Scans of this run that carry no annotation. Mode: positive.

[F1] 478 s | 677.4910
365.1356/100
337.1036/65
366.1345/19
338.1018/12
175.1328/8
233.1736/5
367.1451/4
117.0917/4
117.0480/4
611.9040/4
367.3958/3
675.7560/3
268.9599/3
347.1424/3

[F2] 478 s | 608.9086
87.0450/100
608.9020/63
258.1637/48
203.1277/42
81.0319/35
287.1877/33
233.1736/27
329.2858/26
198.0838/24
552.3161/24
145.0945/22
200.1131/20
588.8685/20
204.9816/20

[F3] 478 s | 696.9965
696.9946/100
337.0984/86
117.0941/62
688.9953/43
693.4741/30
175.1351/27
215.1411/26
600.4144/25
316.2080/24
596.9688/24
647.4575/24
99.0789/23
281.8266/23
418.2900/23

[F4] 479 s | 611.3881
611.3881/100
87.0441/19
608.9120/12
609.4084/8
203.1255/6
200.1239/5
115.0877/5
229.1426/4
261.1680/3
337.1026/3
287.1815/3
608.6238/3
588.3505/2
258.1666/2

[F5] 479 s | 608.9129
87.0433/100
81.0318/42
258.1640/38
200.1236/34
608.9059/32
261.1751/26
512.2374/19
226.0214/19
403.7642/18
142.9524/18
229.1414/17
287.1817/17
571.3537/17
241.0558/17

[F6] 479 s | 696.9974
273.1866/100
697.0039/65
337.1058/57
163.0228/41
117.0944/39
563.3831/32
175.1333/31
227.1295/30
600.0957/30
295.2380/27
349.3135/27
81.0306/26
186.9053/26
186.1265/25

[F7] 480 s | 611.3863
611.3891/100
87.0438/16
609.4152/13
200.1245/10
608.9109/10
337.1045/5
294.8979/4
145.0904/4
589.3572/4
338.1059/4
588.9138/3
389.7995/3
261.1768/3
587.4893/3

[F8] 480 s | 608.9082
87.0435/100
608.9161/24
229.1424/11
157.1236/10
606.9329/10
258.1683/9
473.2750/9
200.1207/8
461.4906/8
554.3987/8
204.1375/8
203.1282/7
316.7055/7
117.9589/6

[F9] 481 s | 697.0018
175.1310/100
697.0029/80
694.5425/43
117.0919/41
186.1288/35
695.4765/24
351.1302/21
111.0192/21
598.4660/20
215.1493/20
619.4171/20
87.1105/19
437.8810/19
688.9918/18

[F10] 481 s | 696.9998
696.9958/100
117.0912/72
186.1238/52
175.1314/48
688.9799/39
233.1773/33
337.1062/33
115.0736/28
244.1711/26
176.1324/23
695.4781/23
694.4930/22
429.2825/20
686.0126/20

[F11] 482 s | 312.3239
312.3283/100
149.0576/20
149.0394/11
310.3265/7
163.9085/6
264.8589/6
165.1235/5
254.0684/5
278.2223/5
88.0689/5
144.9323/5
142.9513/4
249.0270/4
270.2805/4

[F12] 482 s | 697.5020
697.4969/100
175.1337/83
689.9930/54
337.1024/47
695.0130/39
117.0930/33
215.0849/27
179.1123/26
234.1733/26
349.2876/25
688.4965/24
224.0450/24
255.1532/24
302.7070/24

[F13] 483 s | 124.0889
124.0864/100
80.0366/4
84.0408/4
101.9485/3

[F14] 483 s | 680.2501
365.1342/100
337.1040/63
366.1376/28
117.0908/25
175.1343/22
338.1098/11
204.1615/7
367.1415/6
678.4232/6
99.0801/5
233.1768/5
168.0765/4
179.0626/4
200.1212/4

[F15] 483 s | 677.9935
365.1372/100
337.1032/56
366.1360/18
175.1302/12
117.0889/10
338.1039/8
331.2623/4
233.1692/4
131.0903/3
349.2566/3
163.0770/3
461.3110/3
166.1290/2
511.3568/2

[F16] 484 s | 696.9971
337.1042/100
696.9951/53
233.1717/52
186.1271/46
215.1474/39
273.1858/37
311.2991/37
175.1347/34
244.1628/31
689.4820/28
273.7055/26
693.4683/25
175.1123/23
302.2040/23

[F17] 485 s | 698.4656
698.4656/100
337.1021/99
117.0951/72
99.0806/46
588.7568/39
87.0542/37
313.1928/36
311.3001/35
476.7572/33
696.4874/33
408.2604/32
244.1572/32
295.0984/31
311.7134/30

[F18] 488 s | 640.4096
640.4094/100
638.4396/25
87.0445/16
637.9311/10
200.1227/9
203.1223/8
637.5484/7
175.1329/7
638.5906/6
239.1221/6
338.0979/6
221.1463/5
235.1561/5
343.0735/5

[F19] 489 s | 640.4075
640.4102/100
87.0436/21
637.9318/20
638.4353/15
81.0299/6
637.5457/5
203.1338/4
117.0901/4
88.0437/4
638.5381/3
200.1202/3
337.1062/3
229.1524/3
345.2274/3

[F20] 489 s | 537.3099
537.3112/100
282.2769/24
245.1405/7
204.1375/6
281.2939/6
337.1089/6
175.1233/6
89.0543/5
195.1488/5
243.1708/5
174.1672/5
431.7658/5
454.2187/5
264.2204/5

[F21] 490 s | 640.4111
640.4121/100
87.0434/17
637.9402/15
637.5339/7
200.1213/7
229.1423/6
638.5336/5
145.0877/4
81.0308/4
617.3955/4
638.4348/4
457.2772/3
337.1114/3
108.0890/3

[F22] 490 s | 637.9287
87.0443/100
200.1210/18
617.4040/17
341.1972/15
517.3025/13
617.5083/13
617.7236/10
229.1417/10
156.9556/9
221.1395/8
636.1871/8
287.1813/8
622.3776/8
338.1095/7

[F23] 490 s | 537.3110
537.3135/100
282.2776/59
299.3019/17
338.1018/12
285.0125/10
337.1061/9
233.1833/9
118.0927/9
146.0925/9
294.0448/8
371.1242/8
256.2647/7
284.2960/7
469.1201/7

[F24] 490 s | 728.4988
728.4975/100
726.5286/14
726.0233/11
117.0914/8
215.1446/7
725.5984/6
175.1297/6
233.1749/4
157.1234/3
291.2069/3
724.6124/3
725.8267/3
244.1549/3
273.1793/3

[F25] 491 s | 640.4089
640.4088/100
87.0443/17
200.1230/14
637.9243/12
287.1826/9
638.4323/7
258.1620/6
637.5516/6
617.4173/4
229.1435/4
617.9044/4
618.4077/4
81.0297/3
145.0800/3

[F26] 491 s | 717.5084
117.0901/100
175.1326/70
215.1445/42
233.1735/42
186.1240/25
371.2307/23
331.2049/20
118.0935/16
273.1828/15
87.0467/15
337.1059/15
365.1244/13
679.4492/13
131.0343/13

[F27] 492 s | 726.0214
726.0221/100
233.1734/52
723.6057/52
215.1443/36
175.1360/35
244.1689/35
117.0918/28
723.5435/26
337.1051/23
273.1930/18
718.4919/18
389.2523/17
661.4445/16
505.3413/15

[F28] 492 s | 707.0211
365.1326/100
175.1313/62
117.0909/62
233.1737/51
704.6359/28
703.6329/25
337.1032/18
366.1322/12
117.0717/11
703.6766/11
131.0334/10
159.1335/10
157.1204/9
291.2142/9

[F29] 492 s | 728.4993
728.4964/100
726.0214/19
726.5234/10
117.0912/9
215.1434/7
175.1324/7
244.1653/5
337.1120/5
724.6096/4
273.1910/4
186.1293/4
81.0303/4
717.5088/4
349.2564/3

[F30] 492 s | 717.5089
117.0907/100
175.1333/37
244.1672/33
186.1225/22
81.0303/19
215.1435/18
270.7043/14
679.4399/13
233.1756/13
429.2876/12
176.1433/12
87.0480/8
131.0363/8
255.1544/7

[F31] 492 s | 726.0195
117.0906/100
726.0220/89
723.5988/60
186.1278/51
233.1669/46
337.1121/42
81.0316/41
175.1313/33
101.0969/32
244.1655/29
331.2195/27
716.0223/25
723.4868/25
108.0840/24

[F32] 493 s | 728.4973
728.4997/100
726.5283/17
726.0244/12
117.0921/12
175.1292/4
244.1676/4
273.1855/4
337.1051/3
215.1496/3
186.1229/3
725.0447/3
725.5002/3
233.1678/3
718.0029/2

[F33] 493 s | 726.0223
726.0196/100
117.0890/78
175.1339/51
723.5342/43
723.6099/40
337.1073/34
718.0029/33
717.5107/32
244.1635/20
118.0953/19
87.0449/17
646.8578/17
661.4544/16
184.8917/15

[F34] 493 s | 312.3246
312.3279/100
149.0576/31
248.0548/7
270.2755/7
141.9866/7
310.3092/6
80.9493/5
123.0821/5
187.0592/5
271.1726/4
133.9805/4
270.3004/4
251.1290/4
295.2253/4

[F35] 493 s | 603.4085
603.4103/100
206.1401/10
177.1225/8
210.9370/8
216.1487/8
218.9585/7
293.2096/7
437.7911/7
97.0661/7
97.0991/6
261.1118/6
234.1793/6
235.1591/6
264.1812/6

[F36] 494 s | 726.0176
726.0208/100
117.0911/74
244.1659/59
722.5967/48
723.5981/42
186.1237/36
233.1737/31
365.1323/30
87.0423/24
302.1975/24
337.1116/23
81.0315/21
175.1364/21
717.5094/20

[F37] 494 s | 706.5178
365.1366/100
117.0905/66
233.1753/50
703.6371/41
175.1314/29
291.2124/24
337.0969/22
262.1959/20
366.1399/19
204.1554/17
704.6249/17
101.0950/14
191.1292/12
176.1344/12

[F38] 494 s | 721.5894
721.5887/100
117.0900/41
175.1332/27
244.1706/17
337.1054/15
233.1782/13
302.2137/12
719.4828/12
81.0310/11
717.5070/11
718.8071/11
506.3499/10
389.2552/10
186.1328/10

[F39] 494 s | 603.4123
603.4069/100
206.1352/15
601.4216/13
205.0550/8
515.4944/7
164.9355/7
437.2459/7
600.9409/7
99.0821/6
117.0926/6
181.1613/6
261.1015/6
151.1457/6
203.1736/6

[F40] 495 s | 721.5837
721.5816/100
117.0915/50
186.1247/36
175.1324/32
99.0815/20
215.1447/17
244.1653/14
81.0298/13
233.1732/12
184.0746/12
291.2214/12
337.1059/12
621.4213/12
273.1838/11

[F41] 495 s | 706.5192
365.1364/100
117.0909/34
175.1321/34
233.1733/24
366.1383/21
204.1563/13
262.1979/11
337.0986/10
367.1420/10
214.1347/9
253.8452/8
195.1396/7
410.7549/7
397.3775/7

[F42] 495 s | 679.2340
365.1360/100
337.1029/53
366.1383/15
338.1079/12
677.4041/9
381.3821/6
117.0883/3
367.1430/3
339.1162/3
676.4283/3
370.3180/2
363.0079/2
556.1962/2
99.0793/2

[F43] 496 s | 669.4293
669.4390/100
667.4420/10
666.9542/9
650.6180/8
200.1192/8
244.1777/8
87.0492/7
261.1679/7
258.1653/7
525.3535/7
176.0622/6
307.2140/6
87.0360/6
659.4821/6

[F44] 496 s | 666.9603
663.5499/100
666.9632/60
87.0423/41
117.0850/40
663.4872/30
203.0599/28
664.9672/28
599.4380/26
551.3255/26
658.9601/24
172.0681/24
553.8576/23
200.1146/22
409.2830/22

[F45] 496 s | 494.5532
242.2600/100
177.1172/75
97.1050/73
323.2943/69
493.0249/69
343.1568/67
82.0605/56
162.0536/54
193.0824/50
448.3680/50
184.8901/48
395.3519/48
162.8932/44
283.1484/44

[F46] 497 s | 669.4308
669.4319/100
666.9537/24
667.4567/24
87.0432/21
117.0896/5
99.0795/5
200.1166/5
203.1247/5
316.2047/5
185.0944/4
175.1351/4
233.1726/3
249.1536/3
261.1647/3

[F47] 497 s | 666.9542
87.0461/100
666.9630/78
663.5444/59
664.4821/30
663.4611/22
599.4183/20
201.1609/17
620.6334/16
215.8191/15
312.2974/14
311.3000/13
327.0728/13
123.0451/13
157.1228/13

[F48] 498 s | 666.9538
87.0445/100
666.9501/77
203.1259/29
663.4989/20
261.1772/18
664.5686/17
258.1631/16
200.1233/15
228.8986/14
117.0923/14
201.1360/12
646.4191/12
175.1306/10
283.2589/10

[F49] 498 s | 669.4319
669.4308/100
666.9581/25
87.0428/24
667.4592/23
261.1688/6
229.1408/5
145.0845/4
666.6768/4
203.1261/3
233.1782/3
200.1204/3
88.0455/2
667.0295/2
229.0049/2

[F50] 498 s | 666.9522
87.0438/100
666.9510/89
664.4642/33
663.5472/18
229.1428/14
203.1276/14
665.4362/14
664.5829/12
200.1169/11
88.0503/11
159.1374/11
311.3012/9
261.1653/9
160.8330/8

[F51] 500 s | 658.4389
87.0434/100
200.1197/34
101.0972/32
175.1317/16
203.1289/16
88.0468/15
319.2058/11
655.1987/10
632.4315/9
433.9447/9
399.2302/8
655.9373/8
337.1006/8
191.1220/7

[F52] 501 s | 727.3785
337.1059/100
338.1048/24
137.1057/11
339.1124/10
99.0814/8
337.0630/8
175.1277/8
725.8384/8
215.1458/7
166.1291/6
291.2124/6
725.4826/6
621.4242/6
157.1316/6

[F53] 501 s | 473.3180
361.1916/100
473.3180/65
305.1279/46
417.2568/42
249.0668/39
471.3246/39
362.1937/30
306.1328/21
418.2584/18
250.0706/9
433.2903/7
229.1023/6
363.1815/6
368.8134/6

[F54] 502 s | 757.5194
757.5203/100
755.0458/15
755.5363/8
365.1382/7
117.0893/5
215.1472/4
186.1245/4
175.1354/3
302.2026/3
746.5350/3
233.1739/2
184.0729/2
81.0323/2
176.1294/2

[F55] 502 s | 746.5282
117.0903/100
744.8419/52
175.1334/48
215.1435/46
233.1726/33
743.5192/30
81.0320/29
244.1662/25
744.4976/17
743.1875/16
186.1223/16
291.2252/15
118.0924/13
184.0767/13

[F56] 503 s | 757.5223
757.5209/100
755.0423/20
755.5485/12
365.1336/10
117.0902/5
175.1345/4
755.9755/3
184.0810/3
366.1357/2
754.5804/2
389.2319/2
273.1849/2
215.1465/2
292.2166/2

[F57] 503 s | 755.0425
755.0481/100
365.1341/72
117.0902/66
99.0834/35
215.1458/34
175.1358/28
233.1754/25
752.9969/23
157.1218/22
753.0741/21
746.5187/21
302.2047/19
255.1530/18
711.9891/18

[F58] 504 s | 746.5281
117.0897/100
175.1330/75
744.8452/67
273.1847/51
186.1250/37
744.4967/35
244.1644/34
215.1476/30
81.0319/28
743.8593/27
233.1734/27
743.5359/21
99.0812/19
743.1871/18

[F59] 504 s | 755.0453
755.0406/100
117.0900/43
365.1346/34
215.1488/23
244.1635/21
233.1760/16
752.5190/16
389.2520/14
669.9297/14
81.0313/13
746.5315/13
99.0796/12
302.2043/12
751.5589/12

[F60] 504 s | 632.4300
632.4328/100
87.0467/9
629.4442/7
258.1599/7
81.0293/6
487.3293/6
630.4240/6
157.1207/6
115.9696/6
156.9104/6
294.2043/6
265.1447/5
293.2052/5
264.2783/5

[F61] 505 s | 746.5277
117.0904/100
744.8444/90
175.1318/75
186.1245/71
244.1672/33
215.1459/29
744.1649/24
273.1887/23
233.1740/21
305.8698/19
743.8512/19
99.0799/18
302.2120/18
115.0775/17

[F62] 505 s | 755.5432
755.5469/100
117.0909/76
186.1247/56
175.1319/53
365.1396/40
215.1423/36
233.1760/33
302.2113/31
754.0281/24
747.0173/23
313.2065/20
505.3421/19
337.1110/17
753.4956/17

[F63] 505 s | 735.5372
117.0891/100
233.1761/94
733.5521/63
175.1324/51
204.1543/33
291.2094/28
186.1193/27
87.0437/27
215.1432/26
733.4973/20
467.3101/19
735.5420/19
115.0763/18
157.1294/17

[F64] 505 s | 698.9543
698.9525/100
696.4838/28
87.0435/24
695.9711/24
696.9748/13
337.1064/10
272.1788/5
203.1275/5
117.0895/4
316.2118/4
695.5306/4
137.1059/4
399.2383/4
261.1829/4

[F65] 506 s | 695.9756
695.9747/100
87.0440/61
200.1215/37
693.4838/21
229.1445/21
319.2013/21
233.1693/16
199.0983/14
365.1364/13
506.3055/13
258.1669/12
316.2112/12
503.3311/12
646.4223/12

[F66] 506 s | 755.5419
755.5466/100
117.0919/70
215.1432/44
175.1339/36
365.1364/28
389.2502/26
447.2943/22
753.0637/22
324.8090/21
244.1625/20
273.1858/20
366.1436/18
456.3245/18
629.4580/18

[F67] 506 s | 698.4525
698.4515/100
695.9765/27
696.4762/22
87.0432/22
229.1448/5
337.1050/4
203.1302/4
261.1731/3
272.1823/3
81.0344/2
311.2882/2
675.4525/2
384.3230/2
681.5948/2

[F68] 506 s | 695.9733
695.9752/100
87.0446/68
693.5070/17
693.4761/14
337.1039/12
203.1266/12
675.9438/10
287.1802/9
316.2067/9
200.1199/8
676.4414/7
81.0305/6
184.8885/6
341.2070/6

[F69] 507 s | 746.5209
744.8484/100
117.0915/49
175.1333/49
184.0753/33
744.1647/30
743.5245/25
744.4988/23
176.1347/23
186.1174/21
244.1659/19
679.4536/18
233.1761/18
101.0991/18
255.1494/17

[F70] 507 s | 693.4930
87.0426/100
81.0307/27
690.5145/20
287.1823/18
691.4622/15
203.1210/15
691.9428/14
204.1286/12
145.0902/11
691.5046/11
245.2324/10
198.1212/10
619.3972/9
690.1461/9

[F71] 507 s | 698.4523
698.4518/100
87.0442/26
696.4681/25
695.9783/20
200.1188/4
229.1485/3
675.9519/3
649.4026/2
175.1317/2
337.1038/2
515.3275/2
676.4616/2
258.1591/2
429.2773/2

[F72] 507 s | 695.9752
695.9785/100
87.0434/71
200.1255/24
693.4962/16
316.2072/11
675.9434/10
604.4152/9
287.1818/9
258.1654/8
342.7464/8
229.1424/8
175.1307/7
652.4535/7
108.0902/7

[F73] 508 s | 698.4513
698.4504/100
695.9730/24
696.4777/20
87.0432/19
258.1633/5
81.0301/5
229.1439/4
203.1244/3
675.9517/3
696.4025/2
359.2054/2
337.1041/2
695.5532/2
117.0933/2

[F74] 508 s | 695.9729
695.9704/100
87.0443/92
693.9937/33
203.1303/23
675.9391/21
693.5062/20
145.0851/16
229.1433/14
261.1655/14
200.1172/13
675.4562/12
415.2332/10
277.8128/9
215.1459/9

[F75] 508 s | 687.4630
87.0429/100
203.1289/21
685.4358/20
200.1209/18
233.1752/15
117.0888/13
261.1716/10
81.0296/10
319.2006/9
175.1375/8
417.2484/7
340.1091/7
200.0596/7
145.0831/6

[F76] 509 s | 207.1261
207.1235/100
165.1132/41
148.0872/17
166.0975/12
124.0867/10
84.0429/3
83.0591/3
149.0818/3
77.0378/2
125.0708/2
205.0393/1
165.0562/1
162.9164/1
179.2050/1

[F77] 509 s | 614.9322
614.9289/100
611.8931/99
157.1203/87
612.3925/87
115.0764/75
235.1681/75
206.1411/63
264.1818/60
612.9215/55
99.0767/51
283.2514/51
198.0598/45
215.1404/44
588.4046/44

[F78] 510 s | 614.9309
614.9366/100
612.4030/93
337.1087/84
157.1226/81
611.3809/72
611.8908/71
215.1611/54
588.3972/46
612.9286/44
351.7468/38
175.1397/33
87.0460/31
387.2216/31
135.1155/30

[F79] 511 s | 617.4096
617.4073/100
615.4304/19
87.0450/13
573.3578/13
337.1046/12
264.1760/12
614.9694/9
614.9347/9
310.3138/8
369.2551/8
206.1427/7
555.4290/7
101.0918/7
337.0043/7

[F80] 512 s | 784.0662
784.0693/100
117.0892/61
244.1645/33
175.1350/21
81.0293/20
781.6027/20
782.1000/19
337.1162/18
176.1325/17
99.0831/16
157.1203/16
365.1251/15
619.4056/15
697.4844/14

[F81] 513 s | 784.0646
784.0598/100
117.0907/36
175.1337/28
302.2148/24
186.1236/19
215.1441/18
781.5963/16
781.4620/13
233.1742/13
244.1657/12
87.0458/12
429.2837/11
698.4481/11
661.4496/10

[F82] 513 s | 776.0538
117.0901/100
175.1339/61
302.2092/53
215.1456/52
186.1236/42
244.1646/36
233.1761/30
118.0930/23
273.1897/23
737.5125/20
81.0275/19
176.1356/17
270.7214/17
302.7121/16

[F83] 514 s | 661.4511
661.4509/100
659.4807/13
658.9734/12
99.0807/11
157.1251/9
371.2334/6
215.1742/4
206.1435/4
296.7088/4
616.5658/4
108.0833/4
229.1376/4
372.2388/4
658.6005/4

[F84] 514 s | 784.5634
175.1325/100
81.0303/85
117.0906/76
302.2037/73
215.1452/72
233.1735/70
337.1045/65
776.0491/58
782.0840/55
115.0750/55
389.2463/52
780.5300/51
366.1332/49
365.1328/48

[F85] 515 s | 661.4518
661.4510/100
659.4688/12
658.9670/11
264.1815/7
389.2601/6
117.0901/6
235.1581/6
293.1958/5
427.2607/5
99.0784/5
245.1725/4
609.4260/4
640.4340/4
200.1227/4

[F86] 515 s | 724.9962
724.9920/100
87.0438/82
117.0907/49
175.1361/34
233.1736/32
704.4783/21
722.5106/20
685.4464/17
137.1049/15
200.1213/14
291.2163/13
337.1090/11
723.0236/11
203.1284/10

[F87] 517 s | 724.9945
87.0443/100
724.9932/96
175.1333/48
117.0899/31
722.5178/25
704.4656/22
203.1332/21
704.9838/21
233.1754/17
108.0858/15
337.1063/15
229.1411/14
81.0311/14
591.3848/11

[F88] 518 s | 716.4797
87.0442/100
81.0295/23
229.1399/23
200.1226/19
258.1665/18
203.1310/17
117.0924/15
115.0719/12
475.2944/10
76.0746/10
145.0867/9
233.1618/8
235.1651/8
261.1716/8

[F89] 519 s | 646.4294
646.4280/100
337.1039/55
643.9496/24
644.4644/16
157.1172/11
87.0438/10
206.1404/8
287.1964/8
99.0821/7
203.1336/6
215.1672/6
644.6070/6
81.0328/5
429.2850/5

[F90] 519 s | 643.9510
643.9564/100
640.4197/78
157.1231/73
640.9152/46
641.4091/42
99.0838/38
641.4752/37
206.1417/36
641.9271/33
215.1694/24
641.5862/23
233.1843/22
87.0443/21
88.0501/17

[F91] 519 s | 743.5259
117.0884/100
743.5324/79
741.9881/71
563.3743/49
389.2518/48
476.8513/47
409.2712/45
467.8087/44
737.5212/44
380.2444/42
175.1334/40
621.4193/40
87.0435/38
447.2936/38

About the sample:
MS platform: maXis
Run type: blank
Study: Danone fermentation study
Tags: fecal, fermentation, fermented foods
